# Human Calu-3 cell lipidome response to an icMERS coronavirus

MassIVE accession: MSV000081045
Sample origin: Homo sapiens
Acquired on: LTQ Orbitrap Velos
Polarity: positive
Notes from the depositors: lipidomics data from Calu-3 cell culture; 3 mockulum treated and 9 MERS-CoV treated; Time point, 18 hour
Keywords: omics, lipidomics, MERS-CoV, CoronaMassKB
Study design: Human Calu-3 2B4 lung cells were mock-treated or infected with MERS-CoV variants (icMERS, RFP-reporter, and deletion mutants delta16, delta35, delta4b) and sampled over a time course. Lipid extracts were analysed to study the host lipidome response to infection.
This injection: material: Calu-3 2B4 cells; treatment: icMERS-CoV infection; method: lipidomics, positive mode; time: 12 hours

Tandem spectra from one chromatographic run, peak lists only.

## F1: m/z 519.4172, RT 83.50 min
511.548=74
510.833=134
503.438=78
502.497=274
501.479=999
483.370=88
475.286=102
461.366=304
460.679=97
459.355=338
437.306=123
435.140=77
434.382=99
431.406=130
429.435=82
415.373=83
359.247=74
339.158=74

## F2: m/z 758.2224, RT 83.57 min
503.108=187
475.002=57
429.089=361
415.036=712
359.028=419
355.070=515
344.977=100
341.018=588
299.062=723
295.103=73
285.010=69
281.051=999
239.095=145
225.044=202
221.084=457
184.073=674
149.045=428
147.065=80

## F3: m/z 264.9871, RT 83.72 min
264.987=809
247.242=47
224.979=242
223.978=765
222.977=999
221.993=59

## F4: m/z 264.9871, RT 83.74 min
248.200=61
247.203=999
246.289=65
237.234=48
223.115=58
219.027=81
207.134=74
204.994=100
181.069=57
177.094=69
149.141=93
135.144=77
122.995=62
111.075=65
97.096=45
95.055=57
83.072=51
81.057=63

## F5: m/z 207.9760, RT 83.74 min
207.976=999
194.979=9
191.118=11
190.159=17
190.120=15
166.945=15
166.087=26
151.123=17
148.112=17
146.989=9
144.997=10
119.161=9
97.117=11
93.899=9

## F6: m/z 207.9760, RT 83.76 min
191.855=111
191.104=999
190.092=890
180.104=333
166.979=532
166.062=811
164.115=238
163.208=227
151.059=440
150.098=180
148.157=230
128.139=231
126.005=290
124.149=148
116.019=507
112.100=100
100.067=168
98.065=147

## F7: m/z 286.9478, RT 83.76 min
238.978=22
225.211=25
208.226=22
193.136=22
177.068=410
125.001=27
104.992=999

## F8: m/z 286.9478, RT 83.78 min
270.088=105
269.270=368
251.116=77
245.205=173
241.235=42
231.205=79
228.991=184
228.038=40
227.105=101
223.146=106
216.999=43
216.072=49
213.204=58
204.985=243
177.036=190
175.084=45
128.970=42
104.926=999

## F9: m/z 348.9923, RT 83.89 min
332.267=149
331.316=999
305.132=93
303.328=184
291.095=306
289.025=426
287.239=153
272.973=107
266.935=323
263.018=91
236.169=84
234.118=106
219.967=114
195.130=121
191.090=86
189.956=94
186.929=99
108.967=93

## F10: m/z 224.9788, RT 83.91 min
208.179=314
207.154=999
197.139=68
193.114=51
184.050=117
183.173=266
182.160=117
179.088=391
168.208=49
167.143=57
165.154=227
164.200=50
151.100=82
150.029=69
141.084=47
124.134=50
123.107=191
109.107=44

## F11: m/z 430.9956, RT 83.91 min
373.091=25
343.013=43
312.296=33
311.294=187
210.950=80
208.953=135
104.992=133
98.984=999

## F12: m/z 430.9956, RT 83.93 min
422.261=91
414.105=57
413.316=409
387.362=37
373.093=103
371.130=181
361.240=89
349.112=226
343.104=160
341.044=42
322.045=36
320.929=999
318.998=535
299.231=34
296.999=50
221.243=34
208.994=157
104.959=45

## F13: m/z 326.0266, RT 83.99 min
309.299=91
308.254=351
307.342=59
298.249=24
290.354=30
284.347=37
280.198=83
270.247=43
268.100=42
267.003=437
265.940=999
263.268=30
251.107=41
245.098=49
244.070=29
241.111=30
238.073=39
165.005=31

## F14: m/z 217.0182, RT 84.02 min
199.141=999
175.105=107
173.125=627
159.184=48
158.001=79
157.070=684
155.032=624
143.112=36
132.981=83
128.957=24
119.052=28
115.012=102
109.104=50
83.005=20
59.026=195

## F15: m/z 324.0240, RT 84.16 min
307.316=280
306.276=740
305.276=128
292.245=81
288.231=116
282.008=208
280.126=95
278.137=196
268.120=107
267.050=102
265.959=374
264.969=999
264.124=850
263.308=162
239.120=149
212.124=100
181.057=89
180.009=76

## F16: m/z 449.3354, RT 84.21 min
433.200=129
432.426=273
431.417=999
414.169=82
413.458=130
392.270=107
391.273=256
390.257=101
389.177=328
367.299=112
309.246=84
308.235=116
291.250=326
290.237=330
289.187=203
142.065=217
141.042=255
85.107=121

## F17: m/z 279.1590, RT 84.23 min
263.255=120
262.302=228
261.170=999
251.144=66
243.158=158
237.141=134
223.057=97
222.206=75
221.212=110
219.080=223
208.030=64
205.043=992
172.082=147
167.063=381
165.084=61
149.035=411
137.116=61
135.004=54

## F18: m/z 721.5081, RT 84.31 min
711.869=187
704.755=621
703.899=938
703.152=338
689.593=203
685.002=294
663.660=458
661.571=999
660.549=224
639.019=229
633.724=177
621.572=200
607.855=176
595.534=282
478.440=166
461.532=178
435.354=237
184.021=205

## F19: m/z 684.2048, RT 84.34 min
569.402=56
475.004=46
429.088=390
400.986=153
359.029=784
355.070=680
341.018=999
299.062=130
285.009=237
281.051=152
266.997=95
239.095=120
225.043=287
223.064=72
221.084=447
207.033=92
149.045=311
147.066=84

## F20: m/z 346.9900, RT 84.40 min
345.288=192
330.193=166
329.306=999
326.252=68
306.079=108
304.949=270
301.176=127
291.241=79
289.051=173
287.163=268
265.015=142
259.252=109
248.082=63
239.136=70
225.147=114
187.037=137
151.194=101
135.166=65

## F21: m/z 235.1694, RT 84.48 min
218.115=129
217.197=449
207.134=49
199.189=25
193.904=40
192.981=999
189.133=193
180.208=41
179.048=90
178.077=42
175.024=157
157.003=45
153.946=34
151.154=25
133.142=54
131.154=25
123.121=30
69.080=24

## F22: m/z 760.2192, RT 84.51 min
743.609=218
742.806=226
741.789=146
700.234=103
505.167=372
504.181=192
503.204=226
431.108=211
430.204=195
429.117=151
357.097=72
355.157=82
341.001=82
299.111=76
283.103=213
282.056=150
280.986=380
183.958=999

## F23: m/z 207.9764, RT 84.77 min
207.976=999
186.813=9
171.191=9
166.184=9
166.085=24
148.112=13
130.885=11
119.116=10
91.114=9

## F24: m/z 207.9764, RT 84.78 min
194.036=53
192.047=79
191.168=999
180.191=269
179.090=105
166.959=486
165.995=920
151.036=323
150.190=299
149.102=386
148.111=388
113.050=109
110.032=136
109.105=149
68.037=92

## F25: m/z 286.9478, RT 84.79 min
204.961=27
197.108=32
192.905=30
177.068=456
125.000=31
104.992=999
91.921=30

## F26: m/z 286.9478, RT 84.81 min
270.259=160
269.308=423
260.233=44
245.000=138
241.271=54
228.947=124
227.194=250
225.045=59
213.245=132
212.225=57
210.189=72
205.048=149
189.195=47
186.888=120
185.073=48
177.045=226
155.010=56
104.899=999

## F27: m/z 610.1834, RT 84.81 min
591.658=49
478.270=29
418.995=44
415.038=130
400.985=146
385.213=33
355.070=999
305.763=28
299.061=146
285.010=218
281.052=193
266.999=94
239.095=88
225.043=31
221.084=250
180.120=32
149.045=144
102.914=28

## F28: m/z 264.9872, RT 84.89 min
264.987=777
247.243=48
224.979=237
223.978=748
222.977=999
221.993=48

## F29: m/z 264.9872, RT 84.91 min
248.163=40
247.141=999
237.207=39
223.080=44
209.107=39
207.053=113
205.175=114
180.994=46
177.170=71
151.060=90
149.063=60
137.054=64
135.139=40
125.062=39
123.072=74
109.093=39
95.120=53
82.966=39

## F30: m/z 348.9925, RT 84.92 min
345.159=371
331.258=371
288.984=999
222.118=276
184.988=436
168.074=293
167.112=268
158.022=379
142.889=282
117.936=293
104.992=368
